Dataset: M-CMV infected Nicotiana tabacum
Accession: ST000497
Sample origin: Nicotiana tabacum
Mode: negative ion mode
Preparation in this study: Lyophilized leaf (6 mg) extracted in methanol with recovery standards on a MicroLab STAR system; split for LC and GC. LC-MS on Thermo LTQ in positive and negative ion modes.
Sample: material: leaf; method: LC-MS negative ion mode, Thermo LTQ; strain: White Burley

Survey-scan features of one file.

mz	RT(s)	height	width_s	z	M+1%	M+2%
210.2	86	1.7e3	2	-	-	-
326.3	86	5.1e2	3	-	-	-
386.0	87	2.3e3	2	-	-	-
665.1	87	1.0e3	3	1	42	-
387.2	87	1.0e3	3	-	-	-
404.9	87	7.7e2	2	-	-	-
497.3	87	6.5e2	2	1	40	-
445.9	87	6.2e2	1	-	-	-
384.2	87	5.3e2	4	-	-	-
343.1	87	1.7e3	2	-	-	-
433.2	87	1.1e3	2	-	-	-
271.1	87	8.2e2	2	-	-	-
340.2	87	5.6e2	4	-	-	-
216.0	88	3.8e3	2	-	-	-
352.9	88	1.7e3	2	-	-	-
258.1	88	1.2e3	2	-	-	-
176.0	88	1.1e3	5	-	-	-
317.3	89	6.4e2	9	-	-	-
280.1	89	9.7e2	2	-	-	-
302.2	89	9.3e2	3	-	-	-
500.2	89	9.2e2	3	-	-	-
293.1	90	2.8e3	3	1	18	-
242.1	90	1.3e3	3	-	-	-
285.2	90	8.4e2	3	-	-	-
316.2	90	7.5e2	5	-	-	-
245.0	90	2.4e3	2	-	-	-
515.2	90	2.2e3	2	1	34	14
257.1	90	9.9e2	6	-	-	-
335.2	90	8.7e2	3	-	-	-
228.0	91	4.0e3	2	-	-	-
296.2	91	7.3e2	3	-	-	-
309.0	91	1.0e3	3	-	-	-
383.2	91	7.3e2	6	-	-	-
444.2	91	6.8e2	3	-	-	-
267.2	92	2.0e3	2	-	-	-
250.1	92	1.7e3	3	-	-	-
367.2	92	1.0e3	2	1	29	-
357.1	92	9.8e2	2	-	-	-
382.1	93	1.6e3	3	-	-	-
343.1	93	1.5e3	2	-	-	-
359.2	93	1.1e3	2	1	27	-
363.0	94	5.8e2	5	-	-	-
728.2	94	5.1e2	4	1	42	-
431.0	94	2.3e3	2	1	31	-
420.3	94	1.1e3	3	-	-	-
224.1	94	9.6e2	4	-	-	-
485.1	94	7.4e2	2	-	-	-
407.1	94	6.8e2	3	-	-	-
423.2	94	6.0e2	6	-	-	-
469.0	95	1.1e3	2	1	29	-
430.3	95	8.3e2	3	-	-	-
238.1	95	7.2e2	3	-	-	-
314.3	95	5.7e2	7	-	-	-
559.1	95	5.2e2	6	-	-	-
207.0	95	3.9e3	2	-	-	-
251.0	95	2.5e3	3	-	-	-
358.1	95	7.3e2	2	-	-	-
202.1	95	7.1e2	4	-	-	-
375.1	95	5.5e2	3	-	-	-
340.0	95	5.3e2	4	-	-	-
321.9	95	5.1e2	4	-	-	-
355.1	96	1.9e3	2	-	-	-
331.3	96	1.7e3	2	-	-	-
971.8	96	1.6e3	1	1	32	-
206.2	96	1.1e3	3	-	-	-
827.2	96	8.4e2	3	1	53	-
453.9	96	8.4e2	2	-	-	-
415.9	96	6.8e2	4	-	-	-
328.2	96	6.0e2	3	-	-	-
634.2	96	5.7e2	2	-	-	-
327.2	96	5.2e2	7	-	-	-
180.0	96	5.1e3	2	-	-	-
268.9	96	4.3e3	1	-	-	-
170.0	96	4.3e3	2	-	-	-
353.1	96	3.9e3	2	1	24	-
268.2	96	2.0e3	2	-	-	-
172.1	96	1.9e3	3	-	-	-
218.0	96	1.7e3	2	-	-	-
437.2	96	1.6e3	2	1	20	-
181.0	96	1.5e3	4	-	-	-
233.1	96	1.5e3	4	-	-	-
270.0	96	1.4e3	2	-	-	-
363.1	96	1.0e3	2	-	-	-
333.2	96	7.5e2	2	1	37	-
175.1	96	3.1e3	2	-	-	-
217.1	96	2.8e3	2	-	-	-
222.2	96	1.3e3	4	-	-	-
176.1	96	1.0e3	4	-	-	-
160.3	96	1.0e3	7	-	-	-
174.2	96	7.3e2	3	-	-	-
421.2	97	3.6e3	2	1	22	-
377.1	97	2.1e3	2	1	33	-
416.9	97	1.5e3	3	-	-	-
335.1	97	1.3e3	2	-	-	-
373.0	97	1.3e3	2	-	-	-
380.2	97	1.0e3	2	1	33	-
305.2	97	7.8e2	4	-	-	-
666.4	98	2.5e3	2	1	35	12
100.1	98	2.3e3	275	-	-	-
325.1	98	1.5e3	4	-	-	-
